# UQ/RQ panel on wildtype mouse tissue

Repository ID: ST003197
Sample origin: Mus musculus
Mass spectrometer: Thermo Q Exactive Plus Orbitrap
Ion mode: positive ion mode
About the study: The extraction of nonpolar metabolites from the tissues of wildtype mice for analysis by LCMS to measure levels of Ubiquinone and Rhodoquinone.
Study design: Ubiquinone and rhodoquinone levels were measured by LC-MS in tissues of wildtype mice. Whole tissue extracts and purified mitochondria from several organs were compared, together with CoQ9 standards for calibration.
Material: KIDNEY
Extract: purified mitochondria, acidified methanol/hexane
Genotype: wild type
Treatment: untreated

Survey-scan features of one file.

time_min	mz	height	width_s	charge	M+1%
9.72	906.438	8.6e4	1	-	-
9.72	836.459	1.4e5	2	-	-
9.72	838.460	1.4e5	1	-	-
9.72	846.951	1.3e5	1	-	-
9.72	817.993	1.3e5	3	-	-
9.72	905.422	1.2e5	2	-	-
9.72	986.373	7.3e4	1	-	-
9.72	764.979	5.5e4	2	-	-
9.72	808.951	1.5e5	1	-	-
9.72	702.548	1.2e5	8	-	-
9.72	896.905	1.1e5	1	-	-
9.72	895.920	1.1e5	2	-	-
9.72	879.477	1.1e5	1	-	-
9.72	614.362	1.0e5	2	-	-
9.72	985.381	6.6e4	2	-	-
9.72	897.919	6.2e4	1	-	-
9.72	980.369	1.4e5	2	-	-
9.72	802.020	1.4e5	1	-	-
9.72	815.000	1.2e5	2	-	-
9.72	995.381	1.1e5	1	-	-
9.72	829.022	1.0e5	2	-	-
9.72	613.353	9.7e4	2	-	-
9.72	838.950	8.9e4	2	-	-
9.72	837.961	8.4e4	2	-	-
9.72	829.980	8.3e4	1	-	-
9.72	928.763	8.3e4	2	-	-
9.73	792.008	1.5e5	2	-	-
9.73	826.940	1.3e5	1	-	-
9.73	969.359	1.2e5	2	-	-
9.73	858.967	1.1e5	2	-	-
9.73	982.384	1.0e5	1	-	-
9.73	911.446	9.2e4	1	-	-
9.73	925.744	8.5e4	4	-	-
9.73	910.927	7.5e4	1	-	-
9.73	879.966	7.3e4	1	-	-
9.73	800.960	6.8e4	1	-	-
9.73	963.385	6.7e4	1	-	-
9.73	688.517	4.5e4	2	-	-
9.73	673.865	3.7e4	1	-	-
9.73	791.015	1.6e5	3	-	-
9.73	874.727	1.4e5	7	-	-
9.73	840.945	1.4e5	1	-	-
9.73	778.011	1.3e5	3	-	-
9.73	907.446	1.3e5	2	-	-
9.73	697.898	1.3e5	2	2	71
9.73	818.475	1.2e5	2	-	-
9.73	817.468	1.1e5	1	-	-
9.73	945.380	1.1e5	1	-	-
9.73	912.741	1.1e5	3	-	-
9.73	876.470	9.1e4	1	-	-
9.73	886.730	8.1e4	6	-	-
9.73	987.380	7.6e4	1	-	-
9.73	901.927	7.3e4	2	-	-
9.73	605.863	7.2e4	2	-	-
9.73	868.982	6.8e4	1	-	-
9.73	922.929	6.8e4	1	-	-
9.73	684.887	4.0e4	1	-	-
9.73	813.970	1.5e5	1	-	-
9.73	779.988	1.4e5	1	-	-
9.73	846.965	1.3e5	2	-	-
9.73	878.467	1.3e5	2	-	-
9.73	899.452	1.3e5	2	-	-
9.73	866.969	1.2e5	2	-	-
9.73	855.976	1.2e5	1	-	-
9.73	779.011	1.2e5	2	-	-
9.73	979.388	1.1e5	2	-	-
9.73	960.353	1.0e5	1	-	-
9.73	995.393	9.5e4	1	-	-
9.73	755.565	9.0e4	3	-	-
9.73	883.928	9.0e4	2	-	-
9.73	932.442	8.7e4	1	-	-
9.73	844.965	8.6e4	1	-	-
9.73	881.964	7.0e4	1	-	-
9.73	614.867	6.8e4	2	2	51
9.73	974.397	6.8e4	1	-	-
9.73	606.865	5.7e4	3	-	-
9.73	853.953	1.6e5	3	-	-
9.73	710.515	1.5e5	4	-	-
9.73	839.434	1.3e5	1	-	-
9.73	908.470	1.3e5	0	-	-
9.73	856.444	1.3e5	2	-	-
9.73	789.013	1.3e5	3	-	-
9.73	981.384	1.2e5	3	-	-
9.73	874.459	1.1e5	2	-	-
9.73	604.355	9.9e4	4	2	93
9.73	764.000	9.8e4	3	-	-
9.73	818.483	9.6e4	1	-	-
9.73	861.965	9.1e4	2	-	-
9.73	605.549	7.7e4	2	-	-
9.73	600.353	7.5e4	2	-	-
9.73	726.523	5.2e4	3	-	-
9.73	754.398	4.2e4	1	-	-
9.73	887.449	1.6e5	1	1	70
9.73	892.447	1.5e5	2	-	-
9.73	820.927	1.5e5	1	-	-
9.73	875.464	1.3e5	2	-	-
9.73	865.964	1.3e5	3	-	-
9.73	905.443	1.2e5	1	-	-
9.73	896.423	1.2e5	1	2	64
9.73	867.971	1.1e5	2	-	-
